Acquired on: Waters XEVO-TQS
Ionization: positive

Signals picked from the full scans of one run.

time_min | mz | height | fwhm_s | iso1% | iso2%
10.35 | 149.144 | 1.1e6 | 25 | - | -
10.35 | 119.958 | 8.2e5 | 32 | - | -
10.35 | 166.553 | 4.3e5 | 35 | - | -
10.41 | 429.806 | 7.2e5 | 22 | - | -
10.41 | 395.884 | 7.0e5 | 28 | - | -
10.41 | 457.009 | 6.1e5 | 35 | - | -
10.41 | 157.529 | 5.1e5 | 41 | - | -
10.41 | 416.685 | 4.7e5 | 28 | - | -
10.41 | 436.975 | 4.6e5 | 38 | - | -
10.41 | 269.154 | 4.1e5 | 19 | - | -
10.41 | 501.300 | 3.5e5 | 47 | - | -
10.46 | 465.777 | 1.8e6 | 32 | - | -
10.46 | 395.116 | 1.8e6 | 13 | - | -
10.46 | 148.824 | 1.6e6 | 16 | - | -
10.46 | 394.668 | 1.3e6 | 19 | - | -
10.46 | 494.132 | 1.1e6 | 25 | - | -
10.46 | 139.799 | 8.6e5 | 114 | - | -
10.46 | 278.690 | 7.6e5 | 44 | - | -
10.51 | 422.190 | 1.7e6 | 13 | - | -
10.51 | 465.713 | 8.2e5 | 79 | - | -
10.51 | 191.195 | 6.5e5 | 47 | - | -
10.51 | 507.893 | 6.5e5 | 51 | - | -
10.51 | 278.626 | 4.0e5 | 38 | - | -
10.51 | 490.995 | 3.1e5 | 13 | - | -
10.56 | 394.988 | 2.0e6 | 16 | - | -
10.56 | 358.889 | 8.1e5 | 25 | - | -
10.56 | 166.745 | 7.5e5 | 16 | - | -
10.56 | 278.946 | 7.2e5 | 76 | - | -
10.56 | 359.209 | 6.3e5 | 25 | - | -
10.56 | 385.835 | 4.6e5 | 41 | - | -
10.56 | 119.766 | 4.5e5 | 22 | - | -
10.62 | 358.761 | 8.6e5 | 19 | - | -
10.62 | 358.569 | 4.8e5 | 73 | - | -
10.62 | 160.793 | 4.2e5 | 13 | - | -
10.67 | 148.952 | 2.1e6 | 16 | - | -
10.67 | 359.081 | 1.1e6 | 47 | - | -
10.67 | 395.244 | 1.1e6 | 117 | - | -
10.67 | 453.040 | 8.6e5 | 32 | - | -
10.67 | 139.671 | 6.2e5 | 25 | - | -
10.67 | 527.862 | 3.5e5 | 32 | - | -
